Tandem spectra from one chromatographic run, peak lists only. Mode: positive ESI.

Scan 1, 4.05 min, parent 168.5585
++++ (> 60 %)	105.034
++ (5–25 %)	141.048

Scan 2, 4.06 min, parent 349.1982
++++ (> 60 %)	349.197
++ (5–25 %)	139.105	291.131
+ (≤ 5 %)	251.111	125.087	182.049	301.096	106.034	345.150	101.022	315.157	167.070	197.088	211.110	127.071	161.094	333.165	229.146	347.159	245.083	242.169	177.122	163.080	187.143	217.053	300.016	177.094	105.031	160.986	330.226	303.877	316.074	334.189	195.005	293.990	177.852

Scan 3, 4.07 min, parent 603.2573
++++ (> 60 %)	365.134
+++ (25–60 %)	261.107
++ (5–25 %)	366.141	365.192	262.115	367.129
+ (≤ 5 %)	239.097	365.000	361.168

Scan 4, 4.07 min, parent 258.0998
++++ (> 60 %)	163.074	164.078	197.016	240.129	258.097	215.022	160.987
+++ (25–60 %)	178.999	165.080	255.052	105.035	214.982	239.132	83.091	117.088	217.109	209.033	163.050	165.060	239.107	255.022
++ (5–25 %)	173.160	191.059	191.016	221.154	231.062	178.944	210.056	180.994	197.123	183.095	177.033	191.200

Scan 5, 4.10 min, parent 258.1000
++++ (> 60 %)	164.078	163.075	258.098	215.019
+++ (25–60 %)	239.123	160.994	197.010	191.057	240.130	105.031	117.092
++ (5–25 %)	240.079	233.031	179.000	123.046	241.128	173.045	207.051	211.052	91.050	198.022	180.007	256.053	163.035	255.057	239.166	147.964	133.009	104.991	171.038	235.051	220.037	253.038	183.180	117.054	219.009

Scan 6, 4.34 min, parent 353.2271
++++ (> 60 %)	353.224
+++ (25–60 %)	351.211
++ (5–25 %)	351.110	175.072	105.026	295.163	335.154	149.064	112.997	264.189	351.173	337.181	121.097	101.051	149.045	277.150	333.135	328.172	235.136	163.031	152.090	295.112	306.182	187.130	229.107	299.128	333.250	189.161	335.194	289.235	338.233	316.172
+ (≤ 5 %)	335.221	297.199	253.137	175.897

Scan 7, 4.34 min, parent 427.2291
++++ (> 60 %)	425.236
+++ (25–60 %)	249.154	241.149	151.107
++ (5–25 %)	95.052	235.205	212.089	261.096	347.231	239.161	275.158	325.078	111.038	285.076	293.082	389.227	366.109	213.124	245.067	411.228	209.148	227.131	311.148	389.870	178.998	425.154	199.136	387.197	409.273	249.102	251.121	269.164	302.064	399.133	227.090	183.095

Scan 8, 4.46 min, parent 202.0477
++++ (> 60 %)	202.048
++ (5–25 %)	183.136
+ (≤ 5 %)	87.027

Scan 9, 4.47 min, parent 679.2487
++++ (> 60 %)	365.136
+++ (25–60 %)	337.104
++ (5–25 %)	366.139	338.106
+ (≤ 5 %)	367.148	367.118	351.210	338.065	351.164	677.387	362.169	677.284	365.196

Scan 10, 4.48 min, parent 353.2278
++++ (> 60 %)	353.227	351.211
++ (5–25 %)	246.773	99.081	230.106	203.035	333.161	170.051	305.181	153.105	351.060	333.184	195.099	293.090	311.107	191.069	351.083	193.186	336.211	193.102	329.158	331.023	325.044	135.116	337.206	307.143	335.171
+ (≤ 5 %)	319.114	177.096	302.214	349.184	335.257

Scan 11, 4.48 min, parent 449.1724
++++ (> 60 %)	259.157	241.135	333.087	447.269	245.139	305.171	447.228
+++ (25–60 %)	334.094	251.140	262.095	360.124	227.113	447.174	146.104	225.089	223.099	232.094	121.063	261.099	411.193	195.099	221.106	139.109	248.130	407.061	246.135	263.170	447.014	395.241	156.115	385.212	393.052	429.257	193.121	213.120	277.086

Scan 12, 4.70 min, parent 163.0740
++++ (> 60 %)	163.078
++ (5–25 %)	106.041	105.032	140.982

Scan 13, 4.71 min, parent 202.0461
++++ (> 60 %)	202.045
++ (5–25 %)	183.130	93.073	191.171	93.060	182.040	195.073

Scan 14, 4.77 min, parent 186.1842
++++ (> 60 %)	186.183
++ (5–25 %)	167.149	91.056	169.126	168.112	116.105	111.067	149.056	163.004	167.111	127.094

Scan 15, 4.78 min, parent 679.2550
++++ (> 60 %)	365.135
+++ (25–60 %)	337.101
++ (5–25 %)	366.134
+ (≤ 5 %)	338.100	367.140	339.104	337.043	677.343	304.198

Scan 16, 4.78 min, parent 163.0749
++++ (> 60 %)	163.075
+++ (25–60 %)	105.024

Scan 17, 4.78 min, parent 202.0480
++++ (> 60 %)	202.048
++ (5–25 %)	162.031	185.087	164.072
+ (≤ 5 %)	195.962

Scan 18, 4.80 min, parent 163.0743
++++ (> 60 %)	163.074
+++ (25–60 %)	105.022

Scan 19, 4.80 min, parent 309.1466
++++ (> 60 %)	309.145	307.185
+++ (25–60 %)	275.193	307.126	163.069	207.124	213.119
++ (5–25 %)	157.067	185.132	291.208	93.073	169.087	143.083	199.126	205.072	261.195	153.128	99.049	137.095	91.053	149.066	187.082	235.081	307.258	201.049	147.028	152.073	213.081	234.065	247.144	137.060	177.055	205.109	252.086	252.991	229.067

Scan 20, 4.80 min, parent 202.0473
++++ (> 60 %)	202.046
++ (5–25 %)	143.997	165.164	113.059	137.062
+ (≤ 5 %)	161.097

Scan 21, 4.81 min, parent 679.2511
++++ (> 60 %)	365.135
+++ (25–60 %)	337.106
++ (5–25 %)	366.139	338.107
+ (≤ 5 %)	335.194	365.190	337.202	367.133	339.118

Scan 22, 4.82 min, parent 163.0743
++++ (> 60 %)	163.078	105.033
++ (5–25 %)	105.015	121.098	131.052

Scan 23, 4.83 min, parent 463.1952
++++ (> 60 %)	463.192
++ (5–25 %)	461.232	461.282	347.089	272.165	341.146	227.135	197.145	244.093	269.138	382.106	275.184	123.035	323.186	361.186	201.135	189.112	289.146	161.056
+ (≤ 5 %)	348.696	100.045	253.122	273.137	301.157	333.119	281.140	300.168	343.176	460.235	365.131	237.142	337.102	415.065	243.070	321.111	419.295

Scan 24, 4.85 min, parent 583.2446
++++ (> 60 %)	337.105
++ (5–25 %)	338.111	267.157	337.235	335.212	165.090	338.237
+ (≤ 5 %)	581.319	580.324	581.281	333.207	269.127	581.379	267.112	373.196	527.380	270.146	323.221	190.091	189.174	337.207	379.018	261.110	465.260	310.113	204.105	280.115	337.167	339.106	227.134	339.070	367.187	327.130	327.170	437.273	488.286

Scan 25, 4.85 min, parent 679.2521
++++ (> 60 %)	365.136
+++ (25–60 %)	337.104
++ (5–25 %)	366.135	338.103
+ (≤ 5 %)	335.216	367.132	677.359	677.318	339.088	363.182	247.126	337.020

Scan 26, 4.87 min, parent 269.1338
++++ (> 60 %)	269.132
++ (5–25 %)	267.153	155.142	93.075	138.093	254.176	189.152	175.147	249.109	251.201	251.168
+ (≤ 5 %)	209.145	231.129	222.089	158.984

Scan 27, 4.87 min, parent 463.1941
++++ (> 60 %)	463.194
++ (5–25 %)	243.086	341.135	251.122	183.088	380.167
+ (≤ 5 %)	216.176	321.161	461.251	109.073	342.165	273.059	341.159	395.083	155.110	346.228	199.070	349.180	149.026	165.131	204.037	310.107	347.113	363.153	303.236	444.272	461.288	211.103	267.138	355.147	362.229	221.050	401.160	219.175	383.207	353.203

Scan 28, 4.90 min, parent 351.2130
++++ (> 60 %)	351.215
++ (5–25 %)	349.207	121.098	177.095	349.249	316.104	219.182
+ (≤ 5 %)	159.075	259.069	317.207	205.123	240.070	259.189	279.220	295.198	191.007	227.192	349.148	231.182	341.192	235.144	251.141	200.130	165.092	333.283	93.073	321.200

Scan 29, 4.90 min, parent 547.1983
++++ (> 60 %)	337.097
+++ (25–60 %)	233.075
++ (5–25 %)	338.103	335.088	233.036	339.111	545.282	261.107	487.275	234.085	529.320	293.197	336.086
+ (≤ 5 %)	268.082	295.196	545.341	339.088	204.069	293.137	527.313	337.189	425.187	545.224	464.295	531.321	245.127	432.191	315.183	375.196	169.080	157.089	166.096	339.214	289.114	220.216	251.058

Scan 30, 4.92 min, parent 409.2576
++++ (> 60 %)	409.252
++ (5–25 %)	195.122	245.062	407.219	357.217	109.100	277.214	269.144	407.292	393.171	203.067	389.228	183.126	221.085	399.663	270.992	99.049	393.234	125.130	135.078	95.045	206.129	276.149	353.197	281.133	375.171	259.016	277.187	191.106	339.196	346.231
+ (≤ 5 %)	169.025	321.207	337.139	271.150	291.089

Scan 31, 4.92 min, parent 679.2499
++++ (> 60 %)	365.135
+++ (25–60 %)	337.101	366.136
++ (5–25 %)	338.107	367.143
+ (≤ 5 %)	335.086	365.037	339.110	367.112	366.018	366.076	677.315

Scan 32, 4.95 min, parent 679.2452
++++ (> 60 %)	365.132
+++ (25–60 %)	337.104
++ (5–25 %)	366.128	338.106	365.062
+ (≤ 5 %)	367.136	367.110	365.224	337.227	365.192	676.398	385.189	243.080	397.097	227.121	339.184

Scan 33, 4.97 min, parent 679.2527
++++ (> 60 %)	365.136
+++ (25–60 %)	337.102
++ (5–25 %)	366.140	338.112
+ (≤ 5 %)	365.191	335.214	367.147	367.105	339.101	337.190

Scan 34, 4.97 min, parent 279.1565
++++ (> 60 %)	125.099	105.036
+++ (25–60 %)	254.944	260.205	277.167	219.007	191.097	261.192	167.070	209.147	234.130	93.073	251.116	153.130	142.134	137.110	175.149	191.043	192.074	193.122	234.100	276.006	149.061
++ (5–25 %)	104.890

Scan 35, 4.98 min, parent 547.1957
++++ (> 60 %)	337.100
++ (5–25 %)	338.112	233.077	337.029	545.278	392.184
+ (≤ 5 %)	307.084	307.042	545.326	339.263	338.060	149.065	234.087	123.069	308.097	261.111	360.265	397.317	193.127	371.165	500.121	335.218	347.126	189.113	236.204	365.155	334.165	308.140	186.122	214.112	283.137	309.171	431.139	205.084	325.192	337.205

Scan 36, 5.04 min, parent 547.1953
++++ (> 60 %)	337.104
++ (5–25 %)	233.075	338.098	387.236	359.245
+ (≤ 5 %)	339.168	529.337	184.083	336.989	245.128	511.288	217.143	387.202	388.239	530.290	545.260	171.109	359.207	246.129	227.137	433.945	434.152	387.170	261.110	307.101	369.181	189.135	391.109	203.188	276.170	336.969	349.180	545.293	181.081	529.294	352.215

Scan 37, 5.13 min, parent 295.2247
++++ (> 60 %)	295.221
+++ (25–60 %)	277.218
++ (5–25 %)	278.213	121.099	279.229	191.108	237.191	133.112	293.188	279.155	95.059	109.105	259.194	178.109	249.214	163.141	137.065	183.039	117.071	163.081	191.150	195.135	255.228	261.180	263.102	98.875	179.133	229.074	181.122	241.185	237.046	219.213	123.123	125.065	259.166	216.088

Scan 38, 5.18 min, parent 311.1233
++++ (> 60 %)	311.124
+++ (25–60 %)	295.221	142.924	309.202
++ (5–25 %)	293.213	291.194	205.031	99.052	263.047	309.170	171.112	187.130	153.128	113.095	292.214	111.033	194.195	99.032	225.115	217.127	293.257	276.195	292.172	309.142	223.204
+ (≤ 5 %)	183.078	205.133

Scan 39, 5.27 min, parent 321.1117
++++ (> 60 %)	321.109
++ (5–25 %)	181.059	319.158	303.197	319.228	163.107	194.111	111.079	125.098	163.083	147.024	89.023	201.034	285.157	238.013	221.109	279.096	303.163	201.124	285.188	277.193	215.017	281.081	127.069
+ (≤ 5 %)	259.153	199.132	261.214	319.191	227.130	167.102

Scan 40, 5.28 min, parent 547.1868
++++ (> 60 %)	337.103
+++ (25–60 %)	233.077
++ (5–25 %)	338.113	335.215	545.314	545.351	335.190	234.090	391.208
+ (≤ 5 %)	239.116	205.086	166.096	530.275	336.206	337.234	545.201	191.105	261.124	514.273	121.022	107.086	233.020	249.154	369.198	333.143	219.102	359.220	339.077	339.109	341.246	125.081	212.099	293.128	529.352	504.256	229.022

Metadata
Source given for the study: environmental samples
MS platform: maXis
Study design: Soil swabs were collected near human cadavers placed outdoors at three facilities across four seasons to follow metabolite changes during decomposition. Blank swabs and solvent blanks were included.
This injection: method: reverse phase C18, positive ESI, maXis II; treatment: cadaver decomposition; setting: semi-arid steppe facility; material: soil swab near human cadaver
Project: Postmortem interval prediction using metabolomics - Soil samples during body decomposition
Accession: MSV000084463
